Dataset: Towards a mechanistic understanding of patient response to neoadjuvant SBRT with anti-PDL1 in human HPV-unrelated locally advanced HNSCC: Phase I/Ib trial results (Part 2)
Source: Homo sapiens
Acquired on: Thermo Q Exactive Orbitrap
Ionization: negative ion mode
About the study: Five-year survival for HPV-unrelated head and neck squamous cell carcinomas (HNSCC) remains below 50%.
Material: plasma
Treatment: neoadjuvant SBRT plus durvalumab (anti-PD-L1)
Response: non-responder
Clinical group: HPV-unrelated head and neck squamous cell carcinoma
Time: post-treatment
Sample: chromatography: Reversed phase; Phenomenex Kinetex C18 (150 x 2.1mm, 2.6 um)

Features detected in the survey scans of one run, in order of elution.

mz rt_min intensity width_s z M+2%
158.969 0.82 1.2e4 5 - -
246.921 0.82 1.1e4 3 - -
240.947 0.82 1.0e4 5 - -
408.829 0.82 1.0e4 2 - -
188.938 0.83 1.7e5 4 - -
100.984 0.83 1.7e5 11 - -
180.925 0.83 1.6e5 5 - -
244.905 0.83 1.6e5 4 - -
204.913 0.83 1.5e5 5 - -
178.933 0.83 1.4e5 5 - -
122.966 0.83 1.1e5 6 - -
74.960 0.83 8.1e4 9 - -
196.899 0.83 8.0e4 5 - -
310.878 0.83 7.0e4 4 - -
166.956 0.83 6.1e4 6 - -
116.958 0.83 5.9e4 10 - -
220.887 0.83 5.9e4 6 - -
246.898 0.83 5.9e4 4 - -
166.935 0.83 5.7e4 5 - -
114.979 0.83 5.0e4 6 - -
182.922 0.83 5.0e4 5 - -
164.977 0.83 5.0e4 3 - -
302.864 0.83 4.4e4 4 - -
369.983 0.83 4.3e4 19 - -
350.870 0.83 4.3e4 4 - -
268.924 0.83 4.2e4 3 - -
286.916 0.83 4.2e4 4 - -
260.880 0.83 3.9e4 4 - -
180.951 0.83 3.9e4 6 - -
182.930 0.83 3.9e4 7 - -
334.896 0.83 3.8e4 4 - -
154.927 0.83 3.2e4 11 - -
76.957 0.83 3.2e4 10 - -
416.842 0.83 3.1e4 3 - -
326.851 0.83 3.0e4 4 - -
138.940 0.83 2.9e4 8 - -
198.897 0.83 2.7e4 5 - -
264.869 0.83 2.6e4 3 - -
262.929 0.83 2.5e4 5 - -
200.954 0.83 2.4e4 7 - -
326.909 0.83 2.4e4 4 - -
129.016 0.83 2.3e4 7 - -
238.884 0.83 2.1e4 5 - -
115.000 0.83 2.1e4 5 - -
134.924 0.83 2.1e4 3 - -
90.934 0.83 2.0e4 3 - -
278.846 0.83 1.9e4 5 - -
224.915 0.83 1.9e4 6 - -
240.889 0.83 1.8e4 4 - -
318.838 0.83 1.7e4 3 - -
140.932 0.83 1.6e4 8 - -
159.014 0.83 1.6e4 24 - -
248.895 0.83 1.6e4 4 - -
138.998 0.83 1.6e4 6 - -
156.906 0.83 1.6e4 6 - -
167.043 0.83 1.6e4 4 - -
214.866 0.83 1.6e4 5 - -
432.815 0.83 1.5e4 2 - -
286.974 0.83 1.5e4 5 - -
222.915 0.83 1.4e4 7 - -
328.901 0.83 1.4e4 2 - -
392.881 0.83 1.4e4 3 - -
284.898 0.83 1.4e4 4 - -
240.882 0.83 1.4e4 4 - -
132.922 0.83 1.3e4 7 - -
302.890 0.83 1.3e4 4 - -
236.892 0.83 1.3e4 3 - -
124.982 0.83 1.2e4 8 - -
216.928 0.83 1.2e4 7 - -
213.001 0.83 1.2e4 13 - -
344.874 0.83 1.2e4 3 - -
156.924 0.83 1.2e4 13 - -
376.907 0.83 1.2e4 3 - -
156.954 0.83 1.2e4 12 - -
385.957 0.83 1.1e4 8 - -
161.099 0.83 1.1e4 13 - -
108.901 0.83 1.0e4 9 - -
409.975 0.83 1.0e4 6 - -
304.861 0.83 9.8e3 4 - -
176.909 0.83 9.2e3 8 - -
158.943 0.84 2.9e4 8 - -
288.896 0.84 1.3e4 4 - -
182.988 0.85 2.9e4 10 - -
168.972 0.85 2.4e4 6 - -
184.967 0.85 2.1e4 4 - -
136.961 0.85 1.5e4 12 - -
148.043 0.86 4.8e4 4 - -
104.034 0.86 1.8e4 22 - -
349.005 0.86 1.1e4 23 - -
174.917 0.86 7.3e3 6 - -
366.984 0.86 7.0e3 6 - -
202.048 0.87 8.9e4 2 - -
135.030 0.87 7.3e4 3 - -
248.054 0.87 5.8e4 2 - -
243.062 0.87 3.2e4 3 - -
238.025 0.87 2.8e4 2 - -
262.069 0.87 2.5e4 2 - -
218.022 0.87 1.8e4 2 - -
151.025 0.87 1.6e4 2 - -
242.041 0.87 1.6e4 2 - -
91.029 0.88 1.4e5 3 - -
198.074 0.88 1.1e5 3 - -
99.990 0.88 5.6e4 9 - -
170.079 0.88 4.7e4 3 - -
80.000 0.88 3.6e4 16 - -
212.090 0.88 2.6e4 3 - -
238.067 0.88 2.4e4 3 - -
214.048 0.88 1.8e4 3 - -
188.045 0.88 1.5e4 3 - -
121.998 0.88 1.2e4 7 - -
82.016 0.88 1.2e4 35 - -
140.009 0.88 7.0e3 4 - -
165.055 0.89 3.9e4 8 - -
172.993 0.89 3.5e4 7 - -
383.987 0.89 1.7e4 11 - -
72.968 0.89 1.2e4 10 - -
178.902 0.89 1.1e4 10 - -
153.017 0.89 8.0e3 4 - -
138.909 0.89 7.4e3 8 - -
118.941 0.90 1.4e4 13 - -
230.996 0.90 7.3e3 16 - -
131.035 0.91 1.0e4 3 - -
74.992 0.92 9.0e3 16 - -
172.993 0.92 4.1e4 4 - -
226.830 0.92 2.3e4 17 - -
132.922 0.92 1.4e4 4 - -
118.898 0.92 8.5e3 50 - -
197.004 0.92 5.3e3 7 - -
253.809 0.93 1.0e5 55 - -
135.893 0.93 6.7e4 22 - -
188.905 0.93 1.8e4 13 - -
90.970 0.93 1.5e4 12 - -
194.905 0.93 1.4e4 49 - -
156.920 0.93 1.4e4 18 - -
289.995 0.93 1.2e4 27 - -
192.022 0.93 1.1e4 21 - -
132.981 0.93 1.0e4 19 - -
351.997 0.93 9.4e3 29 - -
153.018 0.93 8.9e3 15 - -
96.976 0.93 7.3e3 27 - -
142.061 0.93 7.2e3 29 - -
192.964 0.93 6.5e3 6 - -
137.891 0.94 1.8e4 28 - -
341.999 0.94 1.3e4 28 - -
344.005 0.95 2.0e4 25 - -
352.997 0.95 7.4e3 22 - -
295.807 0.96 3.9e4 54 - -
134.972 0.96 3.2e4 13 - -
161.893 0.96 1.9e4 54 - -
158.892 0.96 1.8e4 54 - -
117.003 0.97 1.5e4 20 - -
160.060 0.97 4.9e3 4 - -
76.011 0.98 4.7e3 6 - -
131.035 0.98 1.0e4 2 - -
83.000 0.99 1.3e4 55 - -
136.890 1.00 1.8e5 27 - -
162.892 1.00 4.7e4 56 - -
164.894 1.00 2.0e4 55 - -
132.922 1.00 1.3e4 10 - -
161.011 1.00 1.2e4 29 - -
95.979 1.00 1.1e4 22 - -
173.056 1.00 7.4e3 21 - -
154.025 1.00 7.2e3 33 - -
150.946 1.00 6.4e3 23 - -
109.014 1.00 6.2e3 12 - -
98.011 1.00 5.9e3 6 - -
118.931 1.00 5.7e3 5 - -
264.837 1.00 5.4e3 4 - -
84.008 1.01 8.9e4 53 - -
160.892 1.01 3.4e4 56 - -
132.899 1.01 2.7e4 18 - -
111.007 1.01 1.4e4 57 - -
194.045 1.01 1.1e4 5 - -
182.056 1.01 1.1e4 48 - -
98.954 1.01 1.1e4 33 - -
152.938 1.01 1.0e4 23 - -
115.002 1.01 8.9e3 26 - -
101.974 1.01 6.0e3 7 - -
159.030 1.02 1.0e4 36 - -
66.008 1.03 3.9e4 39 - -
109.003 1.03 2.1e4 50 - -
147.030 1.03 1.4e4 37 - -
124.998 1.03 7.3e3 11 - -
121.003 1.03 9.8e3 27 - -
145.014 1.03 5.7e3 6 - -
202.026 1.03 5.5e3 13 - -
180.077 1.04 5.2e3 7 - -
144.998 1.05 3.2e4 26 1 -
159.893 1.06 3.1e4 56 - -
203.022 1.06 8.5e3 25 - -
199.097 1.06 6.9e3 5 - -
117.044 1.06 6.0e3 3 - -
187.097 1.06 5.8e3 6 - -
167.056 1.06 5.2e3 5 - -
203.057 1.06 5.2e3 7 - -
142.040 1.07 5.5e3 4 - -
76.969 1.08 1.5e4 26 - -
99.924 1.08 1.5e4 57 - -
131.035 1.08 1.3e4 6 - -
189.007 1.08 1.2e4 22 - -
